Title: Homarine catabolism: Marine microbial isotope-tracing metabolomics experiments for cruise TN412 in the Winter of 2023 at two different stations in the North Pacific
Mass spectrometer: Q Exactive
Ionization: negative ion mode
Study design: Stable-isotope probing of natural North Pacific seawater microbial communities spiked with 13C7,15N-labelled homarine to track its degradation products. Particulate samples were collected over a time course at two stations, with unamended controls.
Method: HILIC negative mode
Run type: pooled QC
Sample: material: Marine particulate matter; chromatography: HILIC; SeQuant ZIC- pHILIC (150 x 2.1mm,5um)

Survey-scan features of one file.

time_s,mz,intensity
373,91.039,1.0e5
374,89.023,7.0e4
375,87.044,2.8e5
376,136.039,2.9e4
376,222.970,2.5e4
378,126.904,3.7e4
379,330.011,4.1e4
379,82.960,2.5e4
380,199.170,5.5e4
381,238.128,4.6e4
382,144.060,1.5e5
382,235.121,9.8e4
382,61.005,6.6e4
382,172.007,5.5e4
383,143.057,5.3e4
383,226.975,3.1e4
384,290.018,4.5e4
384,87.008,2.8e4
385,224.046,4.6e4
387,227.202,3.4e4
388,114.935,8.2e4
389,112.985,3.6e4
390,123.055,3.7e4
391,157.011,5.2e4
391,115.003,3.2e4
392,72.008,3.8e4
393,111.019,9.6e4
394,61.017,1.2e5
394,124.069,2.4e4
395,61.027,9.6e4
395,61.004,6.3e4
395,311.169,4.5e4
395,78.918,3.5e4
395,226.971,3.3e4
396,212.134,5.4e4
396,221.154,4.5e4
396,94.029,3.0e4
396,124.001,3.0e4
398,124.023,2.6e4
399,146.024,5.5e4
399,65.013,5.5e4
399,239.113,2.9e4
401,214.080,1.9e5
401,61.003,6.6e4
401,101.023,4.1e4
403,207.066,6.1e4
404,212.876,4.2e4
405,211.278,3.7e4
406,473.283,4.3e4
406,157.011,4.0e4
406,72.008,3.8e4
406,124.067,2.9e4
407,114.935,6.1e4
409,164.071,1.0e5
409,114.935,8.0e4
409,184.007,4.7e4
410,61.027,7.6e4
410,135.970,6.8e4
411,212.876,3.4e4
411,94.992,3.2e4
411,222.970,2.8e4
412,83.024,2.5e5
412,109.040,1.4e5
412,91.029,1.3e5
412,107.035,1.2e5
412,65.013,1.1e5
412,132.056,8.6e4
412,92.024,8.5e4
412,120.056,8.3e4
412,82.040,7.9e4
412,145.051,5.8e4
412,82.029,4.9e4
412,61.005,4.4e4
412,134.035,4.1e4
412,87.008,3.8e4
412,137.035,2.1e4
413,171.138,4.8e4
413,226.968,3.2e4
414,400.868,9.8e4
416,172.121,4.9e4
416,61.037,4.0e4
417,268.925,3.5e4
418,87.044,2.6e5
418,417.976,4.8e4
420,61.036,7.3e4
422,87.044,2.4e5
427,212.132,4.8e4
428,211.278,4.0e4
429,61.027,8.7e4
429,65.013,4.5e4
431,61.002,2.5e5
431,124.067,2.7e4
431,293.177,3.6e4
432,112.984,3.3e4
433,114.935,6.2e4
436,135.030,5.8e4
436,222.969,2.9e4
437,79.956,6.8e4
437,101.023,4.0e4
439,226.964,3.5e4
439,123.901,3.0e4
440,283.629,4.0e4
441,239.107,3.0e4
441,239.113,2.9e4
442,61.005,5.5e4
443,107.035,1.2e5
443,132.056,9.6e4
443,91.029,9.2e4
443,157.012,3.9e4
443,473.282,3.6e4
447,101.980,6.6e4
447,154.087,5.2e4
447,163.061,4.3e4
447,211.278,4.1e4
448,400.868,2.8e5
448,334.897,2.4e5
448,166.957,1.4e5
448,96.959,9.7e4
448,144.975,9.2e4
448,268.925,6.4e4
448,78.918,4.1e4
449,91.029,8.0e4
450,61.027,8.1e4
450,114.935,5.6e4
450,293.176,4.4e4
451,96.969,4.0e4
452,141.001,1.1e5
452,212.876,4.2e4
453,61.017,1.5e5
453,140.985,5.8e4
453,101.023,5.3e4
455,117.018,2.4e4
456,170.101,2.4e4
458,206.046,1.2e5
458,128.034,3.5e4
459,167.057,1.4e5
459,157.011,4.3e4
460,130.086,1.3e5
461,111.019,3.3e4
462,400.869,1.3e5
462,109.040,8.9e4
462,61.036,8.3e4
462,283.630,4.2e4
462,92.024,3.8e4
463,87.008,4.5e4
463,86.024,3.7e4
464,213.074,1.8e5
465,114.935,6.0e4
466,146.024,4.5e4
466,80.011,2.8e5
466,222.915,3.4e4
466,115.003,3.3e4
466,239.113,3.2e4
467,132.056,5.1e4
469,226.962,3.3e4
471,166.957,2.3e5
471,85.998,1.1e5
471,61.004,7.0e4
471,112.984,5.6e4
471,145.983,4.1e4
473,156.996,4.4e4
474,78.918,6.6e4
474,117.928,4.8e4
474,123.901,4.2e4
474,116.933,3.2e4
475,347.886,2.0e5
475,440.861,2.0e5
475,367.882,1.9e5
475,144.975,1.2e5
475,268.925,1.1e5
475,506.833,1.1e5
475,612.796,9.0e4
475,546.826,5.9e4
475,417.976,4.5e4
476,61.002,1.8e5
478,214.081,1.4e5
478,250.037,4.7e4
479,96.969,4.4e4
479,101.023,3.1e4
480,83.024,1.7e5
481,154.087,3.6e4
482,61.017,1.1e5
482,71.013,5.2e4
482,88.987,4.0e4
482,221.155,3.8e4
484,116.071,1.3e5
484,87.008,4.2e4
484,82.040,3.6e4
485,178.072,1.2e5
485,238.127,3.5e4
487,95.975,3.8e4
488,163.061,3.9e4
488,211.278,3.5e4
488,212.017,5.7e4
488,65.013,5.4e4
488,114.935,5.1e4
488,293.177,3.5e4
489,130.086,9.9e4
491,132.056,7.1e4
491,105.045,3.4e4
